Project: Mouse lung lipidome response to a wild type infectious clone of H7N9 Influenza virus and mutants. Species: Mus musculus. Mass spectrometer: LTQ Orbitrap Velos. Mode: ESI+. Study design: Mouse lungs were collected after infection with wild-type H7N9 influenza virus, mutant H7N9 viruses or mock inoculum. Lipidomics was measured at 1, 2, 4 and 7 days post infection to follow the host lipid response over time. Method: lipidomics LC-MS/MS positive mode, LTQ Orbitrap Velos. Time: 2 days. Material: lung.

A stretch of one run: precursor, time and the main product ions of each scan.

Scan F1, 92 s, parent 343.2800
101.0368 (12), 115.0912 (12), 119.0489 (43), 145.1109 (7), 153.1021 (5), 185.0228 (7), 186.8723 (15), 229.2345 (5), 231.2100 (100), 240.2316 (7), 243.1336 (35), 253.2799 (8), 263.0542 (17), 264.1867 (5), 269.2418 (6), 271.0167 (9), 281.2209 (9), 283.1929 (21), 284.1042 (12), 298.2269 (41), 301.2032 (16), 302.0679 (20), 303.0524 (11), 309.1385 (10), 323.2501 (17), 325.2546 (74), 326.3000 (55), 327.0515 (11)

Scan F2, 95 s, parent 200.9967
100.9569 (9), 111.0443 (2), 114.1154 (2), 115.9804 (7), 118.9437 (1), 118.9675 (16), 125.9723 (5), 128.9633 (1), 133.9911 (7), 136.9542 (5), 139.9877 (5), 140.9959 (4), 142.0036 (22), 154.9644 (1), 157.0271 (36), 159.0064 (15), 159.9702 (100), 160.0137 (12), 170.0097 (5), 173.9935 (6), 175.0376 (4), 177.9807 (25), 185.0333 (6)

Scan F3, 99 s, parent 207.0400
121.1154 (9), 123.1535 (35), 127.0847 (13), 131.0551 (49), 135.1120 (18), 138.0834 (17), 146.9581 (53), 149.1416 (18), 151.1629 (44), 161.1757 (29), 165.0986 (18), 166.0363 (100), 189.9547 (16)

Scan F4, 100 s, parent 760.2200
179.1129 (5), 184.0766 (4), 267.0093 (8), 281.0152 (67), 282.0297 (53), 283.0221 (52), 296.1174 (5), 341.0133 (11), 342.1216 (7), 343.1708 (8), 355.1900 (21), 356.1747 (9), 357.1073 (9), 371.1850 (13), 372.2408 (6), 415.2962 (4), 429.1371 (16), 430.1207 (22), 431.1815 (44), 503.1825 (27), 504.1984 (16), 505.2060 (100), 575.6245 (29), 647.1066 (4), 700.6682 (4), 714.4731 (4), 742.6254 (8), 744.3556 (4)

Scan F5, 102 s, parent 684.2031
108.1303 (2), 149.0449 (29), 167.0554 (5), 177.0782 (2), 207.0313 (5), 221.0842 (34), 223.0632 (5), 225.0429 (29), 239.0947 (18), 281.0519 (13), 284.8030 (2), 285.0094 (18), 295.1028 (3), 299.0620 (14), 321.7843 (2), 324.9846 (4), 341.0179 (66), 355.0697 (59), 359.0287 (100), 388.6968 (2), 400.9826 (10), 418.9966 (4), 429.0886 (32), 475.0008 (4), 489.0617 (3), 514.6669 (2), 564.3520 (2), 585.4099 (2)

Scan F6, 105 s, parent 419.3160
127.0900 (46), 149.0055 (17), 215.2505 (2), 228.2256 (1), 261.2754 (2), 275.1032 (100), 275.9156 (1), 287.0243 (2), 289.2861 (2), 293.2487 (29), 303.1991 (1), 306.9917 (1), 338.9928 (3), 356.2864 (1), 361.2531 (2), 363.3675 (1), 372.0347 (2), 374.3218 (4), 374.9406 (4), 375.9591 (4), 376.7445 (2), 377.8545 (3), 378.7568 (8), 383.6644 (2), 384.3173 (2), 395.8976 (1), 401.3446 (14), 402.4875 (5)

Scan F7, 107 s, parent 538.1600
147.0652 (8), 149.0448 (100), 150.0441 (9), 151.0415 (24), 167.0557 (21), 221.0841 (13), 222.0841 (4), 223.0644 (14), 225.0551 (6), 281.0511 (63), 282.0516 (28), 283.0482 (89), 299.0618 (86), 300.0623 (39), 301.0590 (93), 328.9635 (10), 341.0172 (6), 343.0167 (15), 344.9751 (13), 345.9768 (9), 346.9738 (31), 356.0655 (5), 359.0261 (7), 360.0239 (5), 361.0262 (24), 415.0372 (7), 416.0358 (14), 417.0350 (90)

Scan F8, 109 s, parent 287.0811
97.0997 (2), 99.1151 (1), 111.1301 (1), 121.0651 (2), 129.0910 (2), 157.1404 (2), 159.0953 (2), 174.9674 (2), 177.0575 (100), 178.0222 (2), 187.1278 (4), 205.1278 (11), 215.1970 (1), 223.9422 (1), 224.8853 (7), 227.0531 (10), 229.0118 (4), 231.1427 (5), 241.1846 (3), 242.0687 (3), 243.0527 (4), 245.1993 (3), 251.3060 (2), 257.2262 (1), 259.2537 (2), 269.2877 (23), 270.2391 (33), 271.0197 (1)

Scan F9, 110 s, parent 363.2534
99.0689 (49), 121.0855 (1), 148.9173 (19), 162.9900 (2), 167.0194 (4), 175.1616 (1), 205.1216 (2), 227.8903 (1), 231.2036 (1), 233.1623 (3), 247.0646 (100), 247.8058 (1), 265.1519 (34), 267.2257 (1), 281.0898 (2), 283.3199 (2), 287.0812 (2), 300.1628 (1), 303.2140 (5), 305.8639 (2), 315.2625 (1), 318.0689 (2), 321.9233 (8), 323.1725 (2), 327.0435 (4), 335.0650 (1), 345.3557 (20), 346.2414 (2)

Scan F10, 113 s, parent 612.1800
149.0449 (21), 151.0413 (4), 167.0558 (5), 221.0843 (30), 222.0835 (8), 223.0818 (12), 225.0430 (4), 239.0951 (13), 241.0901 (5), 267.0005 (4), 271.0071 (3), 281.0510 (16), 282.0549 (4), 283.0489 (10), 285.0105 (21), 286.0097 (11), 287.0068 (21), 296.7568 (4), 299.0623 (16), 300.0607 (5), 301.0603 (11), 355.0703 (58), 356.0705 (38), 357.0680 (100), 402.9821 (11), 417.0362 (10), 420.9927 (10), 560.7698 (3)

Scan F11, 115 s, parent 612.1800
221.0240 (6), 222.0634 (2), 223.0739 (3), 266.9399 (2), 267.9816 (2), 281.1062 (4), 282.1173 (3), 282.9774 (3), 355.0209 (56), 356.0349 (42), 357.0667 (100), 358.1625 (2), 371.0998 (2), 372.1286 (3), 373.1097 (5), 455.9347 (3), 483.4502 (2), 491.1385 (1), 511.0698 (2), 521.4869 (1), 525.4312 (1), 531.3492 (1), 549.3093 (2), 566.8101 (2), 568.5726 (1), 579.2213 (8), 594.1751 (6), 595.1324 (9)

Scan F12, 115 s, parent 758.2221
149.0450 (70), 167.0564 (11), 184.0741 (11), 203.2563 (5), 217.8244 (5), 221.0844 (45), 225.0430 (31), 239.0954 (17), 281.0514 (82), 285.0092 (15), 299.0623 (100), 308.0233 (6), 326.9704 (8), 341.0177 (44), 344.9772 (20), 355.0706 (49), 359.0286 (68), 368.7037 (6), 405.7166 (6), 415.0378 (59), 429.0880 (16), 446.0377 (5), 472.2190 (5), 517.8846 (5), 611.2366 (5), 644.7375 (6), 715.7266 (6), 749.0829 (6)

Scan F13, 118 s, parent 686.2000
281.1524 (2), 283.2461 (1), 297.1360 (2), 340.9514 (7), 342.0476 (5), 343.0981 (16), 355.1131 (18), 356.1061 (6), 357.1120 (18), 358.1855 (2), 371.1212 (6), 429.0827 (49), 430.0770 (34), 431.1503 (100), 432.4204 (1), 440.5169 (2), 445.2164 (3), 447.1633 (5), 519.8665 (2), 551.3586 (2), 605.4897 (1), 610.7900 (3), 623.3203 (3), 644.6047 (2), 653.1056 (5), 659.9545 (3), 667.6219 (2), 668.9804 (3)

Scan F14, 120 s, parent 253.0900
123.1423 (3), 135.0512 (6), 137.0876 (4), 141.0631 (10), 143.1711 (5), 151.1676 (2), 155.0782 (3), 161.1014 (2), 165.1920 (9), 168.9296 (2), 175.0418 (9), 177.0230 (7), 179.1188 (2), 193.1097 (4), 195.0854 (16), 197.1367 (11), 197.8427 (4), 199.1300 (2), 206.2365 (3), 207.1622 (10), 208.0947 (3), 209.0114 (6), 209.9352 (2), 211.0892 (18), 217.1852 (43), 217.8332 (3), 235.2194 (100), 236.1722 (16)

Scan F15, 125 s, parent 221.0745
109.0894 (4), 121.1392 (8), 124.1362 (2), 129.1467 (2), 137.1007 (25), 147.1193 (2), 152.1252 (3), 157.1204 (2), 161.0362 (58), 162.0641 (3), 163.1820 (9), 165.0507 (12), 175.1405 (11), 176.0258 (34), 179.1711 (100), 180.0084 (26), 183.1173 (5), 189.0518 (8), 193.1488 (6), 202.2340 (3), 203.2410 (63), 204.1081 (9)

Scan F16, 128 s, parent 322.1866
79.0956 (1), 99.0972 (2), 101.1152 (2), 166.0856 (2), 171.1446 (3), 190.0725 (1), 193.0463 (2), 203.0904 (1), 203.9327 (4), 230.8909 (3), 239.9326 (1), 248.1031 (2), 259.1087 (6), 266.7495 (1), 268.8340 (1), 277.0406 (100), 278.0995 (6), 280.8627 (4), 281.9000 (1), 291.7940 (1), 294.3476 (2), 304.1804 (35), 305.1375 (22)

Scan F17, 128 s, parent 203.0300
119.9955 (7), 120.9649 (4), 127.9671 (3), 133.9749 (5), 135.9882 (3), 141.9830 (3), 142.1592 (100), 143.1625 (22), 143.9988 (12), 146.1545 (5), 157.9748 (5), 159.0060 (6), 159.0226 (25), 159.0431 (8), 159.9905 (21), 161.0017 (10), 161.0220 (8), 161.9676 (34), 162.0059 (63), 171.0182 (6), 172.0056 (3), 175.9889 (4), 179.9781 (9), 180.0166 (22), 184.2056 (5), 187.0291 (4), 201.0169 (30), 203.0326 (63)

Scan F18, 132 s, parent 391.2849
71.0823 (12), 113.0707 (30), 148.9562 (100), 167.0208 (19), 260.9577 (26), 277.9152 (1), 279.1113 (94), 280.0168 (2), 328.2467 (1), 346.0767 (1), 373.1958 (2)

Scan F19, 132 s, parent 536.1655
147.0657 (5), 149.0451 (59), 167.0555 (12), 221.0846 (12), 223.0636 (10), 225.0434 (4), 239.0950 (6), 281.0516 (82), 283.0295 (2), 297.0831 (2), 299.0623 (100), 326.9662 (6), 341.0183 (10), 344.9769 (22), 355.0700 (2), 359.0292 (17), 415.0373 (47), 503.1082 (2)

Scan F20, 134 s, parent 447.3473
99.1193 (11), 141.0478 (59), 141.8802 (1), 148.9687 (12), 167.1395 (2), 169.8244 (1), 271.2031 (1), 289.0191 (100), 307.1417 (27), 320.1663 (1), 330.0663 (1), 342.0511 (2), 343.1231 (1), 384.4442 (4), 391.3712 (1), 400.9721 (3), 402.2758 (2), 411.3036 (4), 416.7244 (1), 429.1030 (7), 430.0851 (9), 431.1030 (65), 432.0875 (3)

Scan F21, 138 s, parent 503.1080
123.0284 (4), 177.1276 (4), 221.0709 (11), 256.2694 (5), 261.2205 (8), 271.0723 (3), 281.1458 (100), 285.2303 (3), 299.0819 (11), 300.1979 (3), 341.0491 (8), 400.1588 (9), 412.1584 (9), 414.9539 (46), 421.2659 (6), 422.3948 (9), 431.3971 (8), 440.2623 (11), 442.4488 (4), 443.2301 (6), 458.4150 (13), 460.9519 (4), 461.9235 (14), 466.4836 (5), 467.3744 (6), 484.9776 (25), 485.7284 (13), 497.4573 (4)

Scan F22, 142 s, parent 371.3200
111.0527 (8), 128.9921 (31), 147.0136 (29), 194.9988 (5), 237.1964 (1), 241.1997 (31), 259.1237 (100), 260.0338 (4), 295.0650 (4), 325.2810 (1), 326.1259 (1), 326.9712 (2), 329.0429 (19), 330.1205 (5), 330.9080 (2), 353.1943 (13), 354.3460 (4), 355.1178 (26), 362.3736 (2)

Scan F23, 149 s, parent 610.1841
147.0658 (1), 149.0450 (16), 167.0550 (3), 221.0844 (28), 225.0425 (2), 239.0952 (12), 266.9989 (5), 281.0516 (14), 285.0099 (29), 299.0622 (17), 339.0409 (1), 344.9767 (5), 355.0701 (100), 373.0807 (2), 400.9852 (11), 415.0370 (9), 418.9952 (7), 425.3261 (2), 489.0573 (2)

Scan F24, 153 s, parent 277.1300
117.0197 (3), 147.1429 (3), 148.0176 (3), 149.1473 (5), 157.0834 (9), 158.1792 (3), 159.0392 (5), 165.0913 (3), 179.0665 (5), 191.2423 (4), 199.1532 (3), 203.0955 (100), 203.8758 (6), 205.1158 (6), 206.0770 (8), 211.1426 (3), 218.2542 (2), 219.1345 (2), 221.1270 (5), 229.8526 (4), 231.1907 (18), 232.2040 (4), 233.1313 (12), 234.0945 (3), 234.9975 (8), 235.9843 (10), 259.1973 (52), 260.1046 (10)

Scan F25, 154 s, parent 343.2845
101.0661 (12), 105.1416 (6), 119.0216 (23), 142.8881 (14), 163.1778 (5), 174.0785 (9), 199.0889 (5), 214.1248 (6), 225.1259 (6), 230.0249 (6), 231.1720 (100), 238.2144 (8), 240.1712 (51), 243.1307 (19), 253.9994 (4), 263.0053 (9), 265.1543 (4), 267.0728 (8), 269.3183 (5), 287.3475 (10), 297.1332 (17), 298.2379 (43), 299.1518 (8), 301.2613 (5), 307.1195 (8), 311.2581 (8), 325.1549 (55), 326.0968 (42)

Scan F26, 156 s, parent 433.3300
99.1221 (3), 127.1207 (7), 141.0722 (15), 148.9388 (3), 208.9443 (8), 210.8450 (8), 275.1300 (21), 279.2069 (4), 289.1373 (13), 293.3072 (7), 307.2507 (7), 318.9851 (16), 320.8727 (100), 322.2404 (9), 322.9288 (64), 323.9488 (6), 344.2052 (5), 352.4366 (4), 369.4048 (3), 370.1611 (3), 371.0458 (3), 375.1995 (3), 388.4270 (10), 391.8221 (4), 392.8390 (6), 415.2564 (13), 416.2848 (8), 417.4406 (8)

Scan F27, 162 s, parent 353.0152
163.0748 (2), 173.0896 (2), 181.0130 (7), 189.2382 (1), 191.0652 (1), 207.1498 (2), 253.1441 (1), 281.2776 (2), 289.2272 (2), 290.1317 (2), 299.2243 (7), 307.1018 (3), 307.9918 (14), 317.1666 (100), 318.0432 (2), 334.3626 (2), 335.2029 (100), 336.0978 (3)

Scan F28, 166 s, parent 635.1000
245.2191 (8), 265.1451 (8), 288.0062 (11), 289.1653 (9), 305.9692 (91), 306.9114 (9), 330.1048 (24), 348.2976 (7), 401.3004 (14), 402.2961 (9), 416.1756 (9), 447.4265 (8), 481.1273 (8), 492.5177 (11), 500.0312 (95), 534.2241 (9), 553.3316 (19), 571.4670 (38), 572.2889 (34), 589.3766 (29), 590.3868 (38), 591.2128 (18), 603.3297 (13), 607.3956 (8), 616.4692 (43), 617.2199 (100), 618.2263 (23), 626.5757 (15)

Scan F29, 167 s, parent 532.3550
319.1101 (4), 375.1730 (100), 431.2357 (78), 487.2983 (27), 532.3566 (4)

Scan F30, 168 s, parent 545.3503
255.2842 (7), 324.2783 (6), 329.2719 (7), 373.2987 (6), 380.1414 (7), 393.9864 (6), 415.9059 (7), 420.4825 (23), 442.2415 (7), 446.3492 (13), 464.4007 (30), 468.3089 (9), 481.4005 (11), 482.3103 (63), 485.2264 (6), 487.3171 (9), 488.9189 (17), 497.9068 (7), 499.3582 (14), 500.2824 (100), 501.4873 (10), 509.3965 (11), 510.4563 (8), 513.2197 (25), 527.3288 (49), 528.3966 (34), 533.0204 (6), 535.8591 (6)

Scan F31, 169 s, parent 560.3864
122.9875 (8), 245.1726 (7), 253.2173 (8), 261.0173 (6), 295.0937 (8), 349.2822 (7), 365.1694 (10), 369.2596 (9), 388.0435 (9), 403.2087 (14), 417.2147 (15), 433.2411 (10), 435.3521 (29), 455.3117 (18), 461.3032 (18), 462.4128 (7), 479.3288 (78), 486.1547 (11), 487.3361 (34), 497.3933 (88), 500.2840 (9), 514.1429 (8), 515.3080 (100), 524.3322 (8), 528.0921 (8), 542.2492 (87), 543.3917 (72), 551.9067 (7)

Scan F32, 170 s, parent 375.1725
263.0470 (100), 319.1099 (86), 375.1728 (19)

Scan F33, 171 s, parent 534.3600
128.9010 (2), 178.0921 (2), 193.9649 (2), 223.1287 (2), 263.1966 (2), 282.1449 (2), 316.7398 (2), 357.4019 (2), 375.1726 (10), 376.1757 (41), 377.1783 (60), 413.2423 (2), 431.2346 (5), 432.2377 (43), 433.2407 (100), 471.2638 (3), 488.3011 (11), 489.3041 (76), 534.3620 (25)

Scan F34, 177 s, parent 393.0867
98.9843 (2), 141.0700 (4), 151.0156 (6), 155.0104 (2), 159.0809 (2), 163.0156 (10), 169.0762 (2), 175.0156 (6), 181.0261 (2), 227.0468 (4), 239.0472 (6), 243.0788 (1), 254.9820 (2), 260.9929 (2), 283.1093 (1), 307.0146 (1), 337.0242 (100), 393.0870 (44)

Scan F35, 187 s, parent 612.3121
103.0393 (1), 126.0221 (4), 149.0450 (1), 221.0845 (3), 285.0099 (2), 287.0074 (1), 299.0628 (1), 319.1100 (6), 355.0695 (3), 356.0710 (2), 357.0677 (6), 375.1727 (100), 431.2352 (51), 487.2975 (10)

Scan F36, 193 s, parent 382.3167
101.0598 (2), 101.0971 (2), 103.0755 (100), 107.0308 (2), 109.1007 (3), 114.8535 (2), 119.0706 (3), 121.0879 (2), 121.1012 (2), 123.1178 (3), 126.0220 (2), 137.0976 (2), 165.0103 (2), 185.0981 (39), 279.1181 (2), 300.9469 (2), 338.1910 (6), 338.3035 (2), 340.9049 (2), 361.1492 (2)

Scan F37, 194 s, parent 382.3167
87.1174 (2), 103.0335 (100), 119.0996 (1), 126.0772 (2), 175.0290 (52), 184.1754 (1), 185.0966 (1), 196.2249 (1), 257.1922 (2), 263.2400 (1), 267.1262 (1), 280.1865 (2), 283.1403 (1), 308.2758 (1), 319.3091 (3), 322.3015 (2), 323.2293 (2), 336.3128 (3), 337.2442 (28), 338.1604 (12), 340.3124 (1), 347.3697 (4), 350.1840 (3), 364.2998 (25), 365.2534 (13)

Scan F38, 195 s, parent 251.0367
99.0146 (3), 109.1009 (3), 117.0985 (8), 123.1184 (10), 125.0523 (4), 125.9827 (35), 135.0507 (4), 137.1158 (3), 139.0520 (5), 149.0972 (4), 151.1878 (3), 153.0510 (3), 167.1436 (6), 173.2024 (3), 174.9688 (43), 177.0244 (3), 179.1654 (4), 181.1521 (5), 191.2095 (11), 193.1220 (15), 195.2268 (8), 205.0410 (12), 209.1061 (9), 215.1868 (20), 218.9159 (3), 223.0335 (8), 233.1104 (100), 234.0500 (11)

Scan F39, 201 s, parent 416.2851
104.9923 (18), 128.9530 (5), 133.0866 (3), 140.0701 (2), 144.9275 (5), 160.9007 (3), 169.9858 (100), 181.8248 (2), 185.9595 (22), 186.9954 (16), 236.8235 (2), 251.9888 (25), 345.9724 (2), 373.0758 (2), 400.4061 (2)

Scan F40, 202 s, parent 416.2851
200.0848 (2), 252.1527 (3), 253.0235 (12), 268.0135 (7), 268.9817 (79), 269.8529 (3), 284.9382 (9), 304.9472 (2), 313.2867 (3), 316.9367 (6), 318.0254 (6), 318.8983 (8), 327.9854 (4), 329.0275 (2), 332.7534 (7), 333.9669 (100), 334.8918 (69), 335.7578 (3), 349.9847 (4), 351.0408 (5), 356.0254 (4), 357.2350 (3), 362.2691 (3), 371.3922 (42), 373.1035 (4), 374.1241 (2), 384.8174 (5), 398.3673 (4)

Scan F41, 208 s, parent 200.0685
91.9062 (2), 97.0881 (2), 98.9614 (11), 98.9757 (7), 100.9394 (2), 107.9045 (2), 113.9850 (6), 114.9876 (7), 116.9722 (17), 117.9751 (9), 131.9957 (6), 132.9992 (4), 134.9589 (7), 140.9949 (34), 157.9747 (64), 158.0793 (2), 158.9787 (100), 159.0475 (2), 175.9855 (17), 176.9890 (29), 182.1173 (4), 200.0689 (54)

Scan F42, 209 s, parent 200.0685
139.9393 (5), 140.9301 (100), 158.0089 (15), 158.9016 (41), 164.1296 (2), 176.9884 (1), 182.1727 (3), 183.0920 (3)

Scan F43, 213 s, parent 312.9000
128.9588 (4), 136.8884 (100), 147.0565 (3), 149.0237 (4), 151.1218 (2), 183.0478 (7), 201.0652 (3), 205.0543 (19), 232.9276 (2), 239.1355 (8), 241.1426 (4), 253.0680 (6), 255.1078 (2), 257.2590 (5), 263.2510 (4), 267.2456 (4), 268.1941 (2), 269.0693 (6), 271.1032 (3), 271.9475 (8), 276.2992 (3), 277.2764 (2), 281.1870 (14), 282.0475 (2), 284.2107 (2), 294.3218 (6), 295.2254 (26), 295.9118 (22)

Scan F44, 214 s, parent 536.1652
147.0657 (5), 149.0450 (61), 167.0555 (13), 207.0344 (1), 221.0845 (13), 223.0635 (11), 225.0428 (3), 239.0948 (6), 281.0514 (86), 283.0287 (1), 299.0621 (100), 326.9655 (7), 341.0180 (10), 344.9765 (25), 355.0688 (3), 359.0288 (16), 399.0033 (1), 415.0370 (49), 503.1091 (2)

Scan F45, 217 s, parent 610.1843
147.0659 (1), 149.0451 (17), 167.0558 (4), 221.0846 (26), 225.0429 (2), 239.0951 (13), 266.9991 (5), 268.9781 (1), 281.0514 (15), 285.0101 (30), 299.0623 (18), 326.9662 (1), 344.9766 (4), 355.0703 (100), 400.9860 (12), 415.0372 (9), 418.9963 (7), 489.0542 (2)

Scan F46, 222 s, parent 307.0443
109.0802 (3), 138.9678 (5), 141.1180 (7), 148.9835 (7), 151.1021 (7), 163.1026 (3), 167.1278 (11), 174.1446 (28), 174.9574 (51), 179.0473 (9), 187.1288 (6), 207.1253 (3), 209.1838 (4), 217.0360 (3), 220.0459 (5), 221.0775 (6), 244.0957 (4), 245.2885 (4), 247.1360 (13), 257.7691 (5), 263.0772 (9), 265.1221 (5), 269.1807 (3), 271.2444 (14), 275.1509 (3), 288.1636 (4), 289.2248 (100), 289.9390 (30)

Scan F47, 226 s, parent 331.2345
116.0785 (2), 185.0912 (100), 187.0972 (9), 199.1252 (23), 252.9576 (5), 255.0112 (2), 256.1818 (13), 274.1591 (15), 287.2153 (3), 288.1946 (7), 299.2077 (1), 313.2335 (2)

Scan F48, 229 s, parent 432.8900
208.9793 (2), 210.8986 (3), 319.0258 (3), 320.8646 (27), 322.8878 (21), 342.1479 (1), 344.0923 (1), 345.0993 (1), 387.0523 (1), 414.0615 (2), 415.2509 (100), 416.2627 (32), 417.0302 (2), 424.7878 (1)

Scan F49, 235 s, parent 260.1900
85.1049 (24), 125.1106 (1), 146.1044 (1), 147.0541 (2), 183.0930 (2), 186.1085 (2), 191.1378 (2), 201.1093 (100), 202.0816 (4), 204.1755 (2), 215.2593 (3), 215.9298 (1), 218.2231 (1), 224.1367 (1), 225.2803 (4), 233.1071 (1), 242.1433 (18), 243.1290 (12), 243.9783 (1), 252.0091 (2)

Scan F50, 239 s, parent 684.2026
101.1270 (2), 136.9625 (2), 149.0449 (32), 167.0549 (6), 195.2197 (2), 207.0323 (4), 221.0844 (36), 223.0644 (6), 225.0430 (28), 239.0949 (19), 241.9829 (2), 281.0510 (13), 285.0096 (25), 295.1034 (4), 299.0616 (18), 321.8259 (2), 341.0180 (69), 355.0700 (68), 359.0287 (100), 400.9855 (14), 418.9937 (6), 429.0884 (34), 433.8087 (2), 475.0034 (6), 475.5656 (2), 503.2266 (2), 569.1779 (2), 668.9290 (4)

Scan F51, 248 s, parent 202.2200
97.0565 (2), 114.1095 (15), 156.1516 (7), 158.1706 (3), 160.1489 (18), 161.0377 (53), 162.0224 (22), 167.2122 (11), 170.0847 (53), 174.8048 (5), 184.2263 (36), 185.1601 (100), 185.8142 (3)
